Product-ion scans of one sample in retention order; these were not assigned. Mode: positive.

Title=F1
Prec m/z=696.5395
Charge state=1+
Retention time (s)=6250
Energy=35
ProductMz;Int.
680.567;16
649.587;25
648.449;51
631.495;92
630.497;100
613.549;42
612.330;48
549.512;19
548.472;30
533.531;10
531.517;46
530.562;31
492.530;10
491.487;18

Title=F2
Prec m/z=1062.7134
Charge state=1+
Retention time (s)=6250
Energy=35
ProductMz;Int.
1045.431;100
1001.489;13
983.221;4
631.055;6
415.209;8
383.408;6
345.230;9
327.335;7

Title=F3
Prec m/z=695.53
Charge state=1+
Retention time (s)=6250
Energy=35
ProductMz;Int.
676.655;7
664.386;32
663.416;42
646.417;37
645.437;41
628.517;93
627.457;81
610.529;10
609.694;14
546.535;77
545.408;100
506.498;17
505.329;29
351.338;12

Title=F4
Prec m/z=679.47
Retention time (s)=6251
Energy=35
ProductMz;Int.
661.594;12
630.559;6
629.452;16
612.529;13
611.577;28
593.529;28
591.594;6
507.554;4
423.433;83
367.268;100
349.338;5

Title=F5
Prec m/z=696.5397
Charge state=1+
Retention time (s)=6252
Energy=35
ProductMz;Int.
648.473;10
647.404;38
630.507;27
629.461;100
612.632;12
611.504;41
571.517;10
547.468;33
531.428;10
529.418;14
507.362;13
491.360;10
353.289;12
351.268;10

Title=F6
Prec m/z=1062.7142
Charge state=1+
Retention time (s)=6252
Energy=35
ProductMz;Int.
1045.370;100
763.220;6
415.123;5

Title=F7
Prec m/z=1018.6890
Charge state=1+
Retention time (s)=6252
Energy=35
ProductMz;Int.
1001.473;100
1000.864;19
957.626;7
913.307;4
733.664;4
719.237;10
687.699;6
437.340;4
393.364;4
283.289;16

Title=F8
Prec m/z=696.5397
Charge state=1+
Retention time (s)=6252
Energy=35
ProductMz;Int.
649.399;23
648.507;28
631.554;100
630.560;55
613.627;52
612.620;26
549.561;19
548.471;33
532.413;14
531.387;33
508.189;15
491.415;25
354.327;10
336.316;11

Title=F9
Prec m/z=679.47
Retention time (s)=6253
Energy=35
ProductMz;Int.
661.612;12
612.651;11
611.462;16
594.622;6
593.594;29
507.420;6
423.392;98
367.322;100
349.421;4

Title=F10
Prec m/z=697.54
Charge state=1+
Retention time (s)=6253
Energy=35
ProductMz;Int.
648.480;16
647.466;28
630.544;34
629.501;100
612.605;14
611.606;40
547.491;33
531.472;12
529.432;18
507.404;12
491.462;12
353.269;11
351.239;12
335.399;17

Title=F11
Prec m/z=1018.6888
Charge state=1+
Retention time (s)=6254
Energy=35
ProductMz;Int.
1001.509;100
1000.788;13
719.248;5
687.403;4
481.308;5
415.265;6

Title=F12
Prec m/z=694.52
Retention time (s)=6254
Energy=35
ProductMz;Int.
676.712;5
663.486;38
662.723;6
645.483;41
644.792;13
627.545;100
626.221;4
609.631;23
545.459;97
505.326;24
485.546;5

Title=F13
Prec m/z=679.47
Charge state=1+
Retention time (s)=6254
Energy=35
ProductMz;Int.
661.578;12
660.852;8
612.653;12
611.615;7
594.399;9
593.557;33
591.644;8
566.415;5
561.326;5
507.382;17
423.262;88
368.427;6
367.311;100
349.001;7

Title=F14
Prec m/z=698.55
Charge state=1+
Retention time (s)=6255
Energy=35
ProductMz;Int.
649.465;40
648.387;14
631.552;100
630.597;65
629.862;18
613.526;66
612.489;23
549.558;24
548.492;25
531.477;48
530.673;18
519.739;11
491.449;35
337.062;17

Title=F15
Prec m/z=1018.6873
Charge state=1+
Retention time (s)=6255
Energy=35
ProductMz;Int.
1001.388;100
957.653;5
957.051;4
719.394;9
674.941;8
283.334;23

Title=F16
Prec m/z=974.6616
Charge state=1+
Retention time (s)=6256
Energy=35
ProductMz;Int.
957.349;100
913.426;4
675.192;6
415.136;7
283.315;37

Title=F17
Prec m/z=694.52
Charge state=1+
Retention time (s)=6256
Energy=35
ProductMz;Int.
676.448;5
663.382;77
645.381;58
644.654;26
627.493;100
609.600;20
561.574;5
545.359;50
513.602;5
507.517;6
505.348;30
367.305;6
350.906;5
269.266;6

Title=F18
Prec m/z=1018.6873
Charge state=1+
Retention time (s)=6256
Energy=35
ProductMz;Int.
1002.311;100
1001.373;77
720.600;4
719.257;10
437.361;4
415.332;5
327.348;4
283.269;21

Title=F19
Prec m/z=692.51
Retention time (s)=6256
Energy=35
ProductMz;Int.
674.437;5
673.505;5
661.143;11
643.441;100
625.555;72
624.798;13
606.686;4
543.464;5
529.406;9
381.314;7
353.398;6

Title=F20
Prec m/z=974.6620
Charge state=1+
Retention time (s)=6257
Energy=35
ProductMz;Int.
957.424;100
956.808;11
913.451;6
675.193;6

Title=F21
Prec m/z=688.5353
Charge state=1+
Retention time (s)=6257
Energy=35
ProductMz;Int.
669.518;17
621.387;100
603.429;64
585.330;10
575.380;10
545.472;13
507.494;40
505.482;17
467.397;27
391.331;41
375.365;11
351.279;14
335.280;43
313.338;10

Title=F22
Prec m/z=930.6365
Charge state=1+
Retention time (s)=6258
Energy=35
ProductMz;Int.
913.500;100
912.886;11
869.475;4
631.279;6
415.215;5
327.212;9
283.257;53

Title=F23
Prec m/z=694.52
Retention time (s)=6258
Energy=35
ProductMz;Int.
663.510;73
645.702;36
645.081;47
627.423;100
609.492;21
545.487;44
539.739;5
527.741;5
505.390;30
489.712;8
401.253;7
353.303;7
351.137;12
313.227;6

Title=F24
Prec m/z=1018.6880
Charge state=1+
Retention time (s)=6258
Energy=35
ProductMz;Int.
1002.436;100
1001.434;54
957.427;4
914.713;6
913.546;4
719.219;5
415.087;4
327.188;5
284.242;8
283.324;16

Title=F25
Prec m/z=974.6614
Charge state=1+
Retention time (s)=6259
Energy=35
ProductMz;Int.
957.393;100
675.466;6
283.249;42

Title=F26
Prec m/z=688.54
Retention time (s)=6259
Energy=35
ProductMz;Int.
669.636;10
621.390;100
603.458;69
587.556;12
585.528;11
563.163;11
545.495;13
507.448;44
505.497;23
467.508;20
392.443;11
391.328;41
351.237;14
335.348;45

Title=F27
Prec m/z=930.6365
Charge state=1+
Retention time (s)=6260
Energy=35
ProductMz;Int.
913.340;100
825.266;5
631.302;6
587.383;4
543.427;9
283.274;61

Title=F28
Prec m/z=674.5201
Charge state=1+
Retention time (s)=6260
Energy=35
ProductMz;Int.
656.409;100
655.753;33
647.120;13
643.148;14
625.490;31
621.199;92
607.190;26
603.464;54
563.220;11
523.221;17
515.310;11
507.453;18
505.393;17
436.164;20

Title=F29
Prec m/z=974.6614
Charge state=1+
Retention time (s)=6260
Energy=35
ProductMz;Int.
958.401;100
957.348;48
327.351;6
283.341;40

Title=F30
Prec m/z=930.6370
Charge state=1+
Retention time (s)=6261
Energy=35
ProductMz;Int.
913.299;100
869.212;5
631.342;10

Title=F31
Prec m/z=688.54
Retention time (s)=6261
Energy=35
ProductMz;Int.
621.382;100
603.454;94
585.613;24
577.515;14
575.529;19
547.579;15
507.392;46
505.554;21
467.431;37
393.427;11
391.336;40
351.294;26
336.336;13
335.357;62

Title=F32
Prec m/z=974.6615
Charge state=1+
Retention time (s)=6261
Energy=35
ProductMz;Int.
958.455;89
957.364;100
915.152;5
869.419;5
675.262;8
437.081;5
416.020;4
415.065;7
284.353;15
283.273;74

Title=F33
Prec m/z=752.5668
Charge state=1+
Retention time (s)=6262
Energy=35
ProductMz;Int.
715.944;33
703.560;16
685.363;53
603.537;16
591.592;18
547.393;15
505.245;17
397.363;16
353.228;20
335.263;96
333.336;100
277.236;27
275.070;39
253.204;16

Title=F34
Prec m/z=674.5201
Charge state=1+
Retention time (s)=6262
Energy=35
ProductMz;Int.
657.231;31
656.247;68
625.308;72
621.451;100
615.414;16
607.603;12
606.416;26
603.661;33
588.558;18
563.435;34
545.499;15
522.844;19
507.466;18
506.521;36

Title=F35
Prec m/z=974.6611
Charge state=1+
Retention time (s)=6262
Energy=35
ProductMz;Int.
958.385;100
957.444;59
940.217;4
825.901;5
676.294;6
327.314;4
284.339;13
283.347;74

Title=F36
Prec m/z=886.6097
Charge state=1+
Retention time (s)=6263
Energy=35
ProductMz;Int.
869.363;100
868.647;10
631.265;5
587.267;8
415.188;8
283.296;83

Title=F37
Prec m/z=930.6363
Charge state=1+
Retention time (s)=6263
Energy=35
ProductMz;Int.
914.344;94
913.375;100
631.452;5
283.291;82

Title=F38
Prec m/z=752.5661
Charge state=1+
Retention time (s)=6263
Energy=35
ProductMz;Int.
733.753;13
721.299;20
603.633;24
591.654;30
527.393;42
511.899;15
491.580;16
473.518;13
455.386;32
351.104;20
335.314;61
333.362;100
277.150;25
253.205;37

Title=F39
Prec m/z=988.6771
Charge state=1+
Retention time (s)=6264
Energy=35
ProductMz;Int.
957.407;100
936.243;5
935.116;4
929.858;6
857.311;5
806.926;8
657.189;4
615.546;9
581.068;6
525.454;8
437.295;5
327.259;12
305.198;5
283.349;92

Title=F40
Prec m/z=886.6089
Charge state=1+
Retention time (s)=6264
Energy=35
ProductMz;Int.
869.331;100
283.288;62

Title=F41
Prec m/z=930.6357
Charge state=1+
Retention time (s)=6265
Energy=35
ProductMz;Int.
914.372;100
913.349;30

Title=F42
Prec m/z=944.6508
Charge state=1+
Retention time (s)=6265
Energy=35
ProductMz;Int.
913.444;44
631.239;5
437.376;5
415.213;5
283.350;100

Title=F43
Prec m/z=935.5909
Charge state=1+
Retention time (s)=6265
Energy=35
ProductMz;Int.
680.500;28
679.469;100
635.565;6

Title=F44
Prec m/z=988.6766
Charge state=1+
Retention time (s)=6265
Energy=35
ProductMz;Int.
970.538;15
957.239;100
950.658;45
938.962;13
703.738;13
675.118;8
673.632;13
657.571;9
631.204;9
480.853;12
461.654;6
415.180;6
395.155;17
327.190;11

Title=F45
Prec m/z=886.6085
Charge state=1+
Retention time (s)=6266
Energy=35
ProductMz;Int.
869.328;100
283.356;45

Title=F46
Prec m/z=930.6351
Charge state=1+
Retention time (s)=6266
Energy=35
ProductMz;Int.
914.470;100
913.373;35
826.000;6
675.878;10
631.358;5
588.020;4
544.405;7
416.204;4
284.351;46
283.236;73

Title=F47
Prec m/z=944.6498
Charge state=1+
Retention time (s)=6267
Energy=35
ProductMz;Int.
926.984;5
913.300;100
828.575;10
814.869;6
631.506;6
613.514;9
594.673;10
569.535;13
565.500;7
481.371;5
409.466;6
353.393;5
331.318;7
287.178;10

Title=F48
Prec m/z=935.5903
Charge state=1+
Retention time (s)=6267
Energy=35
ProductMz;Int.
848.771;6
847.719;8
680.517;27
679.490;100
635.451;11

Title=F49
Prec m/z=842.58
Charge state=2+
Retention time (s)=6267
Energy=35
ProductMz;Int.
825.351;100
543.272;4
283.290;87

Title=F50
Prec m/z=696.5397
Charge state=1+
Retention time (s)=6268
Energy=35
ProductMz;Int.
678.289;15
647.547;41
646.519;12
629.540;100
628.527;12
611.453;57
571.569;12
547.391;35
531.507;15
529.485;22
519.557;11
507.428;32
353.358;20
351.268;14

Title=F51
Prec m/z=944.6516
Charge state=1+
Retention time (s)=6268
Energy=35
ProductMz;Int.
913.443;45
908.328;5
631.478;5
415.505;5
283.310;100

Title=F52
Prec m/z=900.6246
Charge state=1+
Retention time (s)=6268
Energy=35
ProductMz;Int.
869.370;43
283.353;100

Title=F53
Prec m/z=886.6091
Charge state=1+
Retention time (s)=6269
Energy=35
ProductMz;Int.
870.394;66
869.421;100
284.273;14
283.309;68

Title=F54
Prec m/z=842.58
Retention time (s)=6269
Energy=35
ProductMz;Int.
825.446;100
824.630;8
587.363;5
543.359;7
415.297;5
283.304;76

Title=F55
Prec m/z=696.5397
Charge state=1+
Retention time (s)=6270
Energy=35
ProductMz;Int.
678.581;14
664.432;12
647.764;16
647.040;52
629.687;100
629.018;51
611.654;54
571.661;15
547.425;47
531.480;23
529.498;33
507.438;61
353.327;27
335.282;14

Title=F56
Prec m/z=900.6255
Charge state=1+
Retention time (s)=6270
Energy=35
ProductMz;Int.
869.417;32
283.315;100

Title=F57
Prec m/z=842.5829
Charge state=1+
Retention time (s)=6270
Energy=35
ProductMz;Int.
825.336;100
543.332;6
283.292;59

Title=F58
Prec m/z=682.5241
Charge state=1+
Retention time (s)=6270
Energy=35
ProductMz;Int.
665.727;30
665.039;30
663.972;29
647.565;100
646.520;39
629.602;95
627.484;23
615.616;30
611.594;22
547.463;25
537.438;24
507.423;70
425.362;34
368.671;33

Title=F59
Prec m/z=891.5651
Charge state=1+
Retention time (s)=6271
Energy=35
ProductMz;Int.
803.688;6
636.471;20
635.438;100
591.469;10

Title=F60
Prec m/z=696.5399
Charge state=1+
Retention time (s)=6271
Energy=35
ProductMz;Int.
665.460;10
664.415;14
647.462;37
646.464;22
629.565;100
628.915;46
611.540;44
547.470;36
531.596;12
529.511;28
507.508;49
353.311;21
351.286;14
335.246;13

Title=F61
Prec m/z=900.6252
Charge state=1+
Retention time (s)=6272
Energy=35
ProductMz;Int.
869.417;38
283.306;100

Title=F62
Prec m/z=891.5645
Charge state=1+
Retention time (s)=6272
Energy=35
ProductMz;Int.
636.526;24
635.454;100
591.546;9

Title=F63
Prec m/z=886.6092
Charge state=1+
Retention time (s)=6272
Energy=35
ProductMz;Int.
870.463;100
869.325;93
587.302;4
284.339;20
283.288;66

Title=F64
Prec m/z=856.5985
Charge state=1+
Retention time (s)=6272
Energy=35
ProductMz;Int.
825.390;39
781.315;5
543.394;7
327.165;6
283.287;100

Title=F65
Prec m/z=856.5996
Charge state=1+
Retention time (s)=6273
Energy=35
ProductMz;Int.
825.407;38
543.280;5
415.400;4
283.355;100

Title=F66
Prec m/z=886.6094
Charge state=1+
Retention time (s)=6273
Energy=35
ProductMz;Int.
870.401;100
869.358;69
782.374;5
588.419;4
587.265;13
284.313;31
283.309;53

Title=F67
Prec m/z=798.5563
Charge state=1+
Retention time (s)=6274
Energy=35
ProductMz;Int.
781.310;100
543.311;7
283.356;73

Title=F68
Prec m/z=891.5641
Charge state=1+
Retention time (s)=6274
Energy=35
ProductMz;Int.
803.817;9
636.567;34
635.449;100
591.461;5

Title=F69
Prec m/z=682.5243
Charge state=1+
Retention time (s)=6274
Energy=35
ProductMz;Int.
665.726;100
665.040;26
664.310;22
651.250;34
647.840;23
640.730;32
629.714;95
628.683;60
507.517;61
430.425;45
425.410;29
387.418;54
378.158;22
369.793;67

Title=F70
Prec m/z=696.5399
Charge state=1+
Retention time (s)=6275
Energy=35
ProductMz;Int.
649.478;11
648.382;16
631.543;69
630.608;56
613.547;55
612.626;21
548.454;12
531.323;100
509.410;9
508.385;16
507.358;9
491.367;59
351.279;9
337.360;23

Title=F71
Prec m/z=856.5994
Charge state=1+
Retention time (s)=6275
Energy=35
ProductMz;Int.
825.420;31
283.275;100

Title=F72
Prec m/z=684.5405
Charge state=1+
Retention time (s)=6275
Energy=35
ProductMz;Int.
667.562;24
666.607;24
665.627;38
635.217;38
631.289;68
613.586;24
611.770;19
585.507;20
531.533;44
491.425;61
389.441;71
373.340;34
335.233;23
333.371;100

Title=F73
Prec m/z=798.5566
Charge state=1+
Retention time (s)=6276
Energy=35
ProductMz;Int.
781.322;100
283.272;59

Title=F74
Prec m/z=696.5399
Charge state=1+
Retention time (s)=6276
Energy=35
ProductMz;Int.
665.390;12
648.491;21
647.598;50
630.642;59
629.538;100
612.640;28
611.515;27
548.564;21
547.446;34
530.582;14
529.497;15
508.527;26
507.479;66
351.236;15

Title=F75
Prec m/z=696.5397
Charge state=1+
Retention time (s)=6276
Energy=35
ProductMz;Int.
649.395;11
631.464;83
630.445;48
613.553;50
612.721;16
548.532;13
531.522;100
530.736;16
509.532;11
508.247;21
507.325;13
491.601;66
490.983;28
337.168;27

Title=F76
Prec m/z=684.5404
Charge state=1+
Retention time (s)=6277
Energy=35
ProductMz;Int.
666.214;22
631.503;93
617.504;34
613.451;54
585.751;34
573.590;32
572.507;22
549.426;35
535.329;30
531.323;100
491.466;74
389.189;72
335.358;47
333.409;93

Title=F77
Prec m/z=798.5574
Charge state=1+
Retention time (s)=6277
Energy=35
ProductMz;Int.
781.309;100
543.466;5
283.327;54

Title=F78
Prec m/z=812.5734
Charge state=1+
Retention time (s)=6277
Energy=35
ProductMz;Int.
781.345;100
543.327;6
499.272;9
481.541;6

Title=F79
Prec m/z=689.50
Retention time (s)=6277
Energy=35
ProductMz;Int.
671.638;8
622.518;14
621.441;43
604.491;22
603.514;25
589.561;8
548.515;11
545.512;11
531.520;10
467.396;10
409.382;50
391.412;8
353.290;100
335.284;10

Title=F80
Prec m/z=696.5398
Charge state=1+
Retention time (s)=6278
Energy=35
ProductMz;Int.
649.577;11
648.439;8
631.615;60
630.692;32
629.954;8
613.641;60
612.611;12
531.441;100
509.609;11
508.445;18
507.450;8
491.350;71
354.348;6
351.080;8

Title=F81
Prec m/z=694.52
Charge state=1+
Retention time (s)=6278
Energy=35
ProductMz;Int.
663.471;52
645.583;100
644.403;23
627.542;70
626.469;20
613.492;8
609.622;18
545.392;17
367.272;16
353.259;29
349.269;10
293.228;11
283.224;10
275.249;30

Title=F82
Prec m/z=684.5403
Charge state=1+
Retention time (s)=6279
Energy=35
ProductMz;Int.
666.464;44
665.250;24
649.254;36
631.349;97
616.735;17
613.574;61
585.600;16
559.364;17
545.299;18
531.429;72
491.507;63
473.542;19
389.276;38
333.323;100

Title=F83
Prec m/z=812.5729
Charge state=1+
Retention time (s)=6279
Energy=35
ProductMz;Int.
793.340;4
781.277;100
737.940;4
737.324;6
674.975;4
587.275;5
541.644;4
393.116;6
327.119;7
287.264;7
243.131;6

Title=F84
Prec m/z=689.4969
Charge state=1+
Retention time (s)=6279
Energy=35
ProductMz;Int.
671.757;9
622.566;19
621.418;56
604.449;13
603.489;33
589.576;12
545.541;14
531.583;12
507.453;14
409.417;47
392.382;9
391.336;9
353.278;100
335.224;12

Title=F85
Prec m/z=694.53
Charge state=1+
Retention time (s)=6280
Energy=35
ProductMz;Int.
663.408;91
645.460;100
644.374;14
627.565;67
545.338;15
537.336;12
491.427;14
367.414;22
353.415;27
349.354;14
283.269;16
279.196;12
275.287;34
257.153;13

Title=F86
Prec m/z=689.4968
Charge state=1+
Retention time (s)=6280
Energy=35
ProductMz;Int.
670.705;10
622.472;19
621.405;60
604.616;18
603.517;49
589.584;18
562.675;10
545.497;11
531.497;16
507.580;13
409.309;56
391.245;12
353.275;100
335.311;10

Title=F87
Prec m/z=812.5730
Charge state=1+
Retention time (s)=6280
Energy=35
ProductMz;Int.
781.546;29
780.832;4
283.294;100

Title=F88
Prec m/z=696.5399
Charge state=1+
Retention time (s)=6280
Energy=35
ProductMz;Int.
648.501;16
647.521;39
630.620;47
629.484;88
612.594;20
611.540;35
548.514;17
547.459;28
529.497;21
508.489;35
507.360;100
489.422;20
353.326;37
351.299;20

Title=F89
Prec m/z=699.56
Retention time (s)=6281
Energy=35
ProductMz;Int.
680.690;6
649.389;9
632.564;41
631.494;67
614.487;34
613.515;57
532.450;51
531.481;100
513.427;6
509.478;7
492.568;29
491.419;70
369.260;7
337.301;19

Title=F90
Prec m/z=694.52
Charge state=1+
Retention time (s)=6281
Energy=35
ProductMz;Int.
676.626;11
663.337;79
649.234;13
645.553;100
644.622;36
627.519;81
609.560;17
545.494;17
367.316;16
353.381;39
349.374;10
293.315;11
283.319;16
275.269;22

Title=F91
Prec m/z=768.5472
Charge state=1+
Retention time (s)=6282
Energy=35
ProductMz;Int.
737.404;55
283.355;100

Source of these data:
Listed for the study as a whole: food metagenome, blank sample
Instrument: LTQ-FT (Thermo Fisher Scientific)
Sample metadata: organism: food metagenome; food: Pork hum
Data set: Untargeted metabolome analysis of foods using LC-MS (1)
